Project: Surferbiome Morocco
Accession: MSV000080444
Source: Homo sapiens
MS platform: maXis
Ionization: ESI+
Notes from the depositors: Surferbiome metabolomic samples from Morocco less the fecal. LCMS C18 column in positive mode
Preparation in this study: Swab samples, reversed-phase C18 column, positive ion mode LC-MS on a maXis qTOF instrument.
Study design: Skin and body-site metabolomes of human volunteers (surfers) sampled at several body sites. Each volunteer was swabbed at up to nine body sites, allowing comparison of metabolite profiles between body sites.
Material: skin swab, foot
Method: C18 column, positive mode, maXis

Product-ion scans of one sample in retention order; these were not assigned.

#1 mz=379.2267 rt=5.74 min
133.0858	4%
149.0628	7%
150.0688	4%
156.1226	4%
175.0184	100%
176.0204	8%
193.0300	26%
211.1416	4%
249.0922	38%
305.1552	20%
306.1537	10%
315.1281	4%
323.1656	20%
323.2357	5%
377.2589	5%
379.2270	95%

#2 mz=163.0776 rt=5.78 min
91.0537	3%
105.0371	47%
145.0166	12%
153.0678	23%
163.0788	100%

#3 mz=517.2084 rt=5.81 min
104.1092	14%
105.0377	8%
105.1128	6%
113.0642	6%
125.0024	5%
127.1185	5%
149.0629	100%
150.0666	15%
151.0635	6%
163.0758	9%
175.0379	7%
184.0768	41%
193.0899	41%
194.0891	7%
211.1329	9%
218.0984	6%
233.0793	8%
235.1728	6%
261.1043	7%
265.1736	5%
268.1339	5%
277.1301	6%
307.1210	33%
309.2123	7%
313.0812	5%
319.2631	5%
337.2816	6%
350.2303	6%
351.1473	10%
352.1508	6%
400.1373	6%
501.2093	5%
501.3472	6%
502.3297	12%
514.3672	8%
515.3154	9%

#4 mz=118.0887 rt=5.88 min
107.5190	17%
118.0897	100%

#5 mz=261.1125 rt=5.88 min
135.1207	39%
145.1003	13%
169.0854	34%
179.1540	32%
179.1779	14%
180.1852	9%
184.0965	42%
185.1093	39%
210.1607	14%
229.1586	25%
233.0872	25%
245.2538	40%
261.1159	100%

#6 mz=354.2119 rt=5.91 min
83.0873	17%
91.0558	17%
95.0883	17%
105.0720	29%
107.0866	19%
109.0310	16%
141.0015	17%
142.1652	20%
151.1481	18%
161.1598	18%
163.1215	19%
165.1282	21%
167.1395	17%
169.0357	20%
171.1101	22%
179.1808	17%
185.0263	28%
209.0670	20%
216.2324	22%
223.1710	16%
225.0397	19%
245.2309	23%
246.2322	21%
257.1685	18%
263.2381	32%
280.8454	19%
296.2976	26%
310.2458	18%
313.1870	100%
314.1874	47%
315.1952	17%
321.2374	22%
331.1960	92%
331.6742	18%
335.2812	23%
352.7086	20%

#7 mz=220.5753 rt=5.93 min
105.0347	100%
105.0679	14%
106.0379	16%
107.9543	16%
109.1181	16%
112.0361	14%
119.0502	13%
135.1206	15%
142.0941	12%
149.1313	11%
160.9931	32%
162.0113	13%
162.9894	8%
165.0540	13%
179.0019	25%
180.0036	12%
182.9761	7%
185.1146	14%
196.9659	10%
197.0134	35%
199.0637	13%
200.0634	17%
200.9867	14%
201.0092	14%
203.1285	5%
203.1823	15%
207.2029	12%
209.0280	16%
209.0663	37%
215.0190	19%
217.9867	13%

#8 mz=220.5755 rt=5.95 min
105.0351	31%
106.0387	30%
111.0766	24%
121.1063	17%
147.0798	20%
160.9927	23%
161.9985	21%
169.9859	17%
175.0798	21%
179.0012	18%
179.1112	41%
194.0917	7%
196.9574	24%
197.0191	28%
201.0063	11%
202.0448	6%
203.0717	13%
203.1199	11%
208.0993	21%
209.0661	100%
215.0237	15%

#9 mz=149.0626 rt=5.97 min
98.0634	4%
105.0170	5%
105.0365	30%
106.8501	1%
149.0627	100%

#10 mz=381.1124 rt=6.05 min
95.0856	8%
99.0481	6%
109.1016	7%
133.0904	9%
141.0865	8%
149.1508	7%
151.1530	7%
168.0840	6%
185.1391	5%
187.0617	6%
201.1616	8%
209.0470	7%
223.1799	6%
225.2128	7%
227.1320	6%
239.1533	6%
245.2009	6%
249.1919	5%
263.0835	7%
266.1814	7%
280.8854	7%
297.9271	7%
299.1738	8%
309.2138	6%
313.2853	9%
323.1857	6%
341.2209	7%
346.2131	8%
349.2155	7%
349.7023	6%
357.1952	7%
361.1508	5%
364.2550	6%
365.2863	7%
379.2462	6%
381.1135	100%

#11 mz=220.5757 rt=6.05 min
81.0506	10%
105.0365	100%
106.0366	20%
109.0310	7%
112.9935	9%
116.0567	10%
126.9908	13%
128.9607	6%
130.9639	8%
149.1338	13%
160.9935	26%
161.9962	11%
162.1025	10%
163.0772	17%
163.1063	11%
178.1205	7%
179.0065	16%
180.0091	7%
181.0106	11%
182.9816	6%
193.1626	11%
194.9708	6%
196.9571	8%
197.0122	18%
200.0580	12%
200.1339	9%
203.1201	11%
209.0679	74%
212.9913	17%
215.0250	25%
218.0280	12%
218.0691	10%

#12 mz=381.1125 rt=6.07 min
84.0449	7%
105.0354	11%
107.0516	7%
126.1320	10%
127.0759	10%
133.0972	9%
163.1163	7%
170.1156	9%
175.0168	6%
199.0470	8%
207.0971	8%
221.0261	10%
235.1553	10%
248.2043	6%
282.2729	9%
299.2837	6%
301.2091	6%
305.1757	7%
306.1523	5%
311.1672	5%
319.2737	5%
330.7010	10%
333.8062	5%
339.2395	10%
341.2194	7%
346.2537	10%
357.2100	6%
362.1145	5%
362.2848	7%
363.2161	7%
363.2524	10%
365.2723	5%
379.1545	7%
379.2165	7%
379.2939	5%
381.1125	100%

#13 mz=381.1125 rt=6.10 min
96.0521	8%
99.0480	7%
106.0420	5%
109.1015	6%
125.1405	5%
131.0844	4%
145.0690	5%
145.1001	5%
163.0755	5%
167.1342	4%
175.0246	6%
182.1166	4%
207.1799	4%
217.1628	4%
223.2005	5%
224.1726	4%
226.1024	4%
245.0637	5%
267.2004	4%
272.1589	4%
279.2883	4%
296.1419	4%
301.1848	5%
317.7587	5%
343.2639	6%
346.2819	5%
356.9619	5%
357.2061	4%
362.2099	7%
363.2159	6%
363.3051	9%
364.2220	5%
364.3078	4%
379.2263	5%
379.2782	6%
381.1125	100%

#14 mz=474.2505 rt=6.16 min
86.0991	17%
105.0381	7%
130.1621	18%
132.1046	100%
133.1069	7%
163.0786	45%
287.0840	5%
399.1999	4%

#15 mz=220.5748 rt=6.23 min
83.0891	23%
97.1110	26%
105.0362	100%
108.9832	26%
109.1036	28%
135.1229	22%
137.0848	19%
148.0773	10%
161.1371	18%
163.0808	66%
163.1138	27%
179.0012	19%
182.9816	22%
183.9967	26%
189.0160	14%
195.0762	20%
197.0213	23%
201.0065	31%
203.1767	21%
207.0713	21%
209.0267	32%
209.0684	23%
210.7749	32%
211.1358	5%
212.1797	24%
215.0210	6%
218.0690	34%

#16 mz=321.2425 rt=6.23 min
97.1060	6%
115.0779	6%
120.0914	6%
123.1207	12%
135.1137	6%
139.1500	6%
145.1265	6%
148.0168	7%
153.1685	9%
161.1522	8%
165.1741	7%
167.1420	5%
167.1805	5%
171.1439	6%
173.1312	6%
175.1476	9%
193.1623	9%
197.1026	5%
199.1143	6%
211.0809	5%
217.1043	7%
217.1980	5%
232.0685	6%
245.2280	12%
245.2583	5%
263.2436	13%
267.2265	6%
281.2482	14%
282.2596	10%
304.2562	5%
305.2086	6%
305.2383	6%
305.2695	6%
319.2169	5%
319.3092	6%
321.2427	100%

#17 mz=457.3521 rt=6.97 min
81.0755	2%
89.0642	4%
90.0661	2%
95.0901	3%
105.0719	2%
117.0888	2%
118.0869	2%
121.1033	2%
125.0648	3%
133.1062	2%
139.1568	2%
141.1283	2%
153.0896	2%
158.9992	2%
171.0891	2%
175.1481	3%
189.1669	4%
191.0958	2%
191.1480	2%
197.1359	3%
225.1140	2%
227.0537	2%
229.1691	2%
233.1536	3%
299.1940	3%
309.7099	2%
319.2591	2%
351.2275	2%
399.3181	3%
428.7716	2%
438.3624	5%
441.3260	2%
445.7969	2%
452.3937	2%
455.3452	3%
457.3512	100%

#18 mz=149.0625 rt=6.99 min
104.1002	6%
105.0363	30%
106.0379	16%
120.9533	6%
142.8889	12%
149.0632	100%

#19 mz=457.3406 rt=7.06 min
95.0872	52%
107.0876	31%
109.0699	33%
109.1031	58%
111.1190	32%
133.0911	52%
133.1052	40%
135.0455	100%
137.1360	29%
141.0251	31%
153.0540	42%
161.0664	29%
169.1059	28%
177.1322	32%
177.1734	31%
225.1708	29%
229.1645	30%
237.1470	48%
239.1040	45%
243.1444	47%
270.2004	30%
275.2722	61%
289.1855	29%
299.1711	29%
315.2007	36%
348.7251	32%
375.2013	29%
411.3221	37%
412.3203	37%
425.8177	29%
431.0512	29%
437.3324	32%
439.3234	81%
440.3225	39%
454.7606	28%
455.3478	37%

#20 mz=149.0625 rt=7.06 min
105.0367	26%
105.0556	8%
106.0378	6%
106.9714	4%
109.0766	6%
112.9659	7%
116.9771	5%
143.0030	5%
149.0635	100%

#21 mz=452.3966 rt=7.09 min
89.0626	58%
125.1072	16%
131.0731	17%
133.0880	55%
140.1178	15%
145.0667	17%
149.1363	28%
157.1276	15%
162.1658	15%
163.1156	15%
167.1138	15%
169.1319	16%
173.1391	18%
177.1128	22%
195.1402	15%
205.1582	35%
215.1424	15%
233.1521	34%
239.1527	56%
244.2307	16%
264.2694	15%
275.2802	15%
303.1512	16%
393.2407	15%
416.3352	16%
417.3192	25%
425.3382	15%
433.3335	20%
434.2849	16%
434.3382	16%
435.3705	100%
436.3390	18%
436.3745	59%
442.2917	18%
450.3462	18%
452.3958	28%

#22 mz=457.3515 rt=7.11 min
85.1034	5%
87.0471	9%
121.1024	4%
127.1118	4%
133.0855	4%
134.0898	5%
147.1234	5%
158.1109	4%
165.0822	4%
187.1188	4%
187.1517	4%
189.1637	5%
217.1893	5%
219.1830	4%
223.1531	4%
225.0934	5%
243.1725	5%
253.1613	4%
260.1288	4%
267.2104	7%
297.1555	5%
313.2749	4%
327.2112	4%
391.3390	6%
409.3511	4%
417.2962	5%
425.3135	4%
437.3347	5%
438.3374	5%
439.3416	7%
440.3561	4%
441.3334	6%
441.3808	4%
449.3132	4%
455.3473	10%
457.3513	100%

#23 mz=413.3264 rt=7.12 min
87.0471	6%
93.0728	6%
99.0442	6%
111.0411	6%
127.1140	8%
131.0868	8%
148.1233	6%
161.1371	6%
165.0567	7%
173.1417	6%
177.1588	7%
199.1536	6%
221.1385	7%
239.2763	6%
247.2425	6%
248.0697	6%
255.2086	6%
275.2727	6%
284.1296	6%
285.2465	6%
295.2363	9%
307.1758	7%
337.2216	7%
340.3205	6%
353.2426	6%
353.3323	7%
370.2394	6%
393.3413	9%
395.2101	6%
395.3128	11%
396.3727	9%
397.2940	7%
397.3445	6%
411.3060	17%
411.3661	15%
413.3251	100%

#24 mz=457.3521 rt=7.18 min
95.0862	5%
100.0873	2%
149.0583	2%
175.0955	2%
177.1676	3%
179.1450	2%
185.1129	2%
199.1510	4%
207.0647	2%
213.1180	2%
219.2167	2%
221.1470	3%
229.1943	3%
229.2154	2%
233.1566	2%
245.2290	8%
246.2318	4%
260.2405	2%
301.2294	2%
325.2884	13%
326.2976	8%
340.2062	2%
409.3528	3%
411.3254	2%
415.3660	2%
423.3473	2%
425.3005	2%
429.3315	2%
431.3314	2%
437.3399	2%
439.3598	3%
440.3511	3%
440.4366	2%
446.2712	3%
455.3527	13%
457.3520	100%

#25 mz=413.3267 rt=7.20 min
83.0890	5%
97.0678	9%
105.0373	4%
109.0662	9%
115.0757	4%
121.1067	4%
137.1476	5%
139.1124	4%
157.1300	4%
159.0820	4%
159.1219	4%
161.0966	7%
161.1315	4%
162.1403	4%
163.0782	4%
163.1137	4%
175.1114	7%
176.1124	4%
176.1520	4%
177.1639	5%
203.1766	4%
211.0646	7%
212.1380	4%
214.0746	4%
215.8028	4%
225.1678	4%
250.9520	4%
255.2052	4%
274.3177	5%
317.3336	5%
353.3320	4%
372.2231	5%
396.3639	4%
411.3064	9%
411.3634	25%
413.3263	100%

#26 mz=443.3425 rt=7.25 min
89.0596	6%
95.0927	7%
135.1169	6%
173.1361	5%
177.1161	7%
191.8273	5%
199.1562	6%
205.0849	6%
211.1519	5%
213.1621	8%
219.1767	5%
226.0991	5%
229.1627	6%
231.2155	6%
241.2014	6%
249.1066	6%
271.1757	6%
276.1674	6%
281.1881	6%
291.2734	6%
299.2644	7%
375.2085	5%
394.2733	5%
407.3511	5%
408.3375	5%
413.3376	5%
421.3047	6%
423.3276	8%
425.3411	19%
426.3445	7%
427.3261	16%
427.3522	10%
441.3121	6%
441.3223	6%
441.3704	10%
443.3380	100%

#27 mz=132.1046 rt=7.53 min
79.0232	6%
86.1001	32%
87.0415	4%
87.1027	12%
91.9701	10%
115.0821	13%
115.9666	9%
117.9573	9%
132.1044	100%

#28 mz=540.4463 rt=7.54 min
89.0610	56%
97.1089	30%
99.0480	33%
153.1635	33%
160.0387	27%
167.1110	36%
177.1140	45%
181.1522	25%
183.1105	34%
186.0894	25%
191.1041	26%
194.1000	32%
197.2281	31%
203.1738	33%
211.1009	26%
217.1246	25%
237.1132	26%
239.1654	30%
255.2210	28%
265.2576	25%
289.2046	26%
299.2595	26%
327.2097	32%
337.2468	31%
346.9862	29%
387.2675	36%
429.3318	25%
481.1778	25%
490.2638	31%
509.2871	36%
521.3124	26%
523.4223	93%
524.4202	93%
527.0056	26%
537.5167	29%
540.4466	100%

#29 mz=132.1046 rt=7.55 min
86.0798	15%
86.0994	45%
97.0130	11%
113.9738	8%
126.9593	6%
132.1045	100%

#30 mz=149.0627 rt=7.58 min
86.0097	3%
98.9590	7%
101.0962	14%
103.0906	7%
105.0366	47%
105.0699	14%
116.9792	8%
124.9648	9%
126.9683	11%
130.0305	12%
132.0786	10%
149.0611	100%

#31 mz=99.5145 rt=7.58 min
77.9999	36%
82.4650	5%
88.5034	55%
90.5081	54%
97.0150	100%
97.5129	9%
99.5146	58%

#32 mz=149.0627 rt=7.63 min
101.8511	7%
105.0351	21%
106.0339	4%
116.9766	8%
149.0626	100%

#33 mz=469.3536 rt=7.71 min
95.0888	11%
106.1321	5%
109.1029	8%
111.0787	7%
127.0758	6%
129.0952	7%
133.0864	7%
137.1376	7%
139.0796	7%
157.0870	11%
175.0981	7%
177.0766	5%
203.1809	6%
205.1933	5%
213.1159	10%
217.1967	5%
219.1426	5%
227.1863	5%
233.1571	5%
239.1531	13%
239.2361	5%
241.1493	5%
253.1996	5%
271.1826	5%
272.1556	5%
308.1937	5%
320.7528	5%
357.2437	5%
412.3283	6%
425.3419	6%
449.3849	20%
450.3886	13%
453.3393	23%
466.4080	5%
467.4171	6%
469.3531	100%

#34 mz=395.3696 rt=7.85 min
81.0738	17%
89.0599	15%
97.0659	16%
97.1051	28%
107.0907	20%
109.1016	16%
109.1327	14%
122.0753	17%
123.1183	14%
131.1072	23%
135.1267	15%
142.1391	14%
145.1049	49%
147.1182	15%
159.1213	32%
165.1588	17%
170.1156	14%
175.1484	16%
182.1624	19%
185.1309	15%
193.1210	18%
195.1234	22%
205.1992	16%
207.2144	14%
209.1360	14%
233.2328	19%
242.1537	16%
253.2783	15%
332.1776	16%
337.1011	17%
372.1773	15%
377.3296	27%
378.3246	24%
379.3331	15%
393.2548	14%
395.3669	100%

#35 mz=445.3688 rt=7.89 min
85.1016	24%
95.0519	67%
119.0850	21%
132.1024	51%
135.1217	41%
145.1065	21%
151.1556	24%
153.1121	22%
173.1348	22%
175.1117	23%
178.0251	23%
186.1006	24%
205.1908	22%
213.1562	21%
219.1390	35%
230.1921	21%
241.2132	21%
245.1170	28%
248.9379	26%
255.1770	26%
264.1552	24%
269.1905	23%
273.2656	40%
284.1801	21%
284.8138	24%
337.2817	26%
349.1786	22%
386.2713	23%
409.3407	33%
411.4092	22%
427.3558	43%
428.3597	38%
429.3285	34%
429.3697	38%
443.3455	58%
445.3632	100%

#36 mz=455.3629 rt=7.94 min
97.0671	14%
97.1031	20%
101.0243	12%
107.0932	15%
109.1057	12%
111.9520	12%
113.0970	13%
118.0935	11%
121.1065	13%
123.1178	13%
125.1027	11%
131.0902	13%
137.1384	11%
138.1365	11%
147.1175	13%
153.0947	11%
154.9821	15%
157.1251	11%
175.1168	12%
203.1101	15%
203.1834	20%
205.1223	11%
211.1287	11%
213.1584	12%
217.1972	11%
233.1570	12%
243.1724	13%
314.2852	11%
315.1810	12%
325.2890	22%
427.3656	12%
429.4063	11%
437.3427	11%
438.3499	19%
453.3764	20%
455.3599	100%

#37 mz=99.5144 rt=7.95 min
76.9309	62%
76.9432	32%
88.0273	72%
97.0121	82%
98.0102	100%

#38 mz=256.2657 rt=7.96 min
93.0696	4%
95.0916	5%
97.0687	4%
97.1037	8%
105.0373	6%
109.1058	5%
117.0911	5%
117.1083	5%
124.1219	5%
133.0949	4%
135.1299	5%
158.9919	4%
163.0788	10%
163.1696	2%
166.9493	5%
173.1181	3%
173.9770	7%
186.1818	2%
188.1507	6%
188.1779	2%
192.0094	3%
194.0974	3%
202.1862	4%
213.1653	3%
233.9072	3%
237.1470	3%
238.2580	4%
239.1225	4%
239.1539	4%
240.1656	4%
243.8486	5%
247.0125	4%
256.2674	100%

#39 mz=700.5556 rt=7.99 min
117.0910	14%
118.0933	11%
130.1052	10%
133.0853	20%
133.1406	9%
135.0465	10%
139.1545	13%
140.0705	10%
149.0576	10%
155.0750	9%
161.0940	11%
171.1021	18%
177.1117	15%
179.1121	12%
181.0504	11%
199.1337	11%
200.1307	11%
215.1432	12%
241.1738	10%
254.1170	10%
255.1288	13%
276.0553	11%
311.0021	10%
313.2729	13%
337.2467	14%
439.3842	12%
441.3968	10%
469.3463	10%
483.3690	14%
502.3708	10%
565.3582	11%
679.4548	14%
683.5250	20%
697.4152	10%
698.5520	15%
700.5526	100%

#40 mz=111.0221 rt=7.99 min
93.0733	40%
97.0131	44%
98.0101	58%
99.0143	57%
100.0137	61%
100.1331	22%
107.0124	66%
109.0184	84%
111.0213	100%
